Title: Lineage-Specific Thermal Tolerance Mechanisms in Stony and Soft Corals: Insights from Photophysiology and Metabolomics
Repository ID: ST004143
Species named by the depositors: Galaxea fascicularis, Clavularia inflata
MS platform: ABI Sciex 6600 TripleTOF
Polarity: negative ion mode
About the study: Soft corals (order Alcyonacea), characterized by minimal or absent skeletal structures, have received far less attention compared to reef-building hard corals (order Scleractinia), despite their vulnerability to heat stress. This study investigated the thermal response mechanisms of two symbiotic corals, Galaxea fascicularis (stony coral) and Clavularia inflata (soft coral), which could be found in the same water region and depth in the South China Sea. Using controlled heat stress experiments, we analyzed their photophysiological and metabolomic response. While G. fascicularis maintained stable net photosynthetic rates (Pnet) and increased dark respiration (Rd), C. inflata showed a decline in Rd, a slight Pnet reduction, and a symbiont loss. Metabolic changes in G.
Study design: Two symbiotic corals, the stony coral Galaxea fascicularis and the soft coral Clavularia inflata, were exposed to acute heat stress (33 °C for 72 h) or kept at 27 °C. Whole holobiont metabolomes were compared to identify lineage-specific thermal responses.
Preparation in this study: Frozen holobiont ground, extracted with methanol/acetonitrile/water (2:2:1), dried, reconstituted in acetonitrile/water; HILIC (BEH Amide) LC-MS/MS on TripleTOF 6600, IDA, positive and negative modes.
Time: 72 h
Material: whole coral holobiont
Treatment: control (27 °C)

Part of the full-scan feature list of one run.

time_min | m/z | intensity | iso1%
9.76 | 100.004 | 2.0e6 | -
9.76 | 164.035 | 9.7e5 | -
9.77 | 112.015 | 2.7e6 | -
9.78 | 114.020 | 1.5e6 | -
9.79 | 141.017 | 4.9e6 | -
9.81 | 173.958 | 4.1e6 | -
9.81 | 227.006 | 6.8e5 | -
9.82 | 79.030 | 2.3e6 | -
9.82 | 233.924 | 1.8e6 | 14
9.82 | 310.902 | 1.2e6 | -
9.84 | 99.020 | 8.0e6 | -
9.84 | 174.955 | 2.7e6 | -
9.84 | 115.051 | 2.6e6 | -
9.84 | 82.030 | 2.2e6 | -
9.84 | 155.947 | 2.0e6 | 14
9.84 | 112.999 | 1.4e6 | -
9.84 | 286.911 | 7.2e5 | -
9.84 | 294.888 | 6.5e5 | -
9.84 | 210.932 | 5.8e5 | -
9.85 | 232.925 | 1.2e7 | -
9.85 | 292.892 | 4.5e6 | -
9.85 | 234.922 | 1.2e6 | -
9.85 | 244.961 | 1.0e6 | -
9.85 | 304.928 | 9.0e5 | 25
9.85 | 174.962 | 5.8e5 | -
9.86 | 166.984 | 3.6e6 | -
9.86 | 116.025 | 1.7e6 | -
9.86 | 109.004 | 1.3e6 | -
9.87 | 196.994 | 3.0e6 | -
9.87 | 370.869 | 9.6e5 | 27
9.87 | 256.961 | 8.9e5 | -
9.88 | 99.020 | 8.2e6 | -
9.88 | 109.041 | 1.9e6 | -
9.88 | 208.935 | 1.5e6 | -
9.88 | 293.891 | 1.0e6 | -
9.89 | 126.971 | 5.8e6 | -
9.90 | 82.041 | 4.9e6 | -
9.90 | 90.010 | 1.6e6 | -
9.91 | 82.030 | 2.9e6 | -
9.91 | 178.984 | 7.0e5 | -
9.93 | 79.030 | 6.3e6 | -
9.93 | 86.000 | 2.3e6 | -
9.93 | 94.981 | 2.2e6 | -
9.93 | 246.981 | 6.2e5 | -
9.94 | 93.009 | 5.5e6 | -
9.94 | 98.025 | 3.2e6 | -
9.94 | 89.015 | 1.4e6 | -
9.94 | 122.036 | 1.4e6 | -
9.95 | 99.020 | 8.2e6 | -
9.95 | 109.041 | 2.2e6 | -
9.95 | 113.036 | 2.1e6 | -
9.96 | 95.025 | 2.1e6 | -
9.98 | 87.020 | 9.1e6 | -
9.99 | 73.041 | 9.5e5 | -
10.00 | 106.041 | 8.1e6 | -
10.00 | 126.970 | 7.2e6 | -
10.00 | 79.030 | 7.2e6 | -
10.00 | 82.041 | 5.0e6 | -
10.00 | 116.025 | 2.9e6 | -
10.00 | 86.000 | 2.4e6 | -
10.01 | 98.025 | 2.9e6 | -
10.01 | 89.014 | 1.9e6 | -
10.01 | 254.961 | 7.4e5 | -
10.05 | 91.030 | 1.2e7 | -
10.05 | 109.041 | 2.4e6 | 9
10.05 | 313.931 | 5.8e5 | -
10.06 | 180.030 | 3.4e6 | -
10.06 | 226.072 | 2.0e6 | -
10.06 | 120.009 | 6.7e5 | -
10.07 | 254.031 | 8.2e5 | -
10.08 | 74.025 | 1.3e6 | -
10.10 | 405.278 | 4.3e6 | 28
10.10 | 86.000 | 3.3e6 | -
10.11 | 303.233 | 1.0e7 | 21
10.11 | 486.250 | 2.6e6 | 28
10.11 | 279.233 | 2.5e6 | 15
10.11 | 301.217 | 2.4e6 | 23
10.11 | 327.233 | 1.5e6 | -
10.11 | 286.181 | 1.5e6 | -
10.11 | 403.262 | 1.5e6 | 30
10.11 | 114.020 | 1.3e6 | -
10.11 | 277.217 | 1.2e6 | -
10.11 | 601.361 | 1.1e6 | 41
10.11 | 275.202 | 9.4e5 | -
10.11 | 391.262 | 7.7e5 | -
10.11 | 428.244 | 7.4e5 | -
10.11 | 156.067 | 7.3e5 | -
10.11 | 476.981 | 6.2e5 | -
10.11 | 124.040 | 6.0e5 | -
10.12 | 412.249 | 3.4e6 | 26
10.12 | 255.233 | 2.7e6 | 19
10.12 | 281.249 | 2.2e6 | 23
10.12 | 470.255 | 2.0e6 | 29
10.12 | 283.264 | 1.3e6 | 19
10.12 | 528.261 | 1.2e6 | 33
10.12 | 546.401 | 9.3e5 | 33
10.15 | 79.030 | 1.2e7 | -
10.15 | 106.041 | 1.2e7 | -
10.15 | 93.009 | 8.8e6 | -
10.15 | 95.025 | 2.7e6 | -
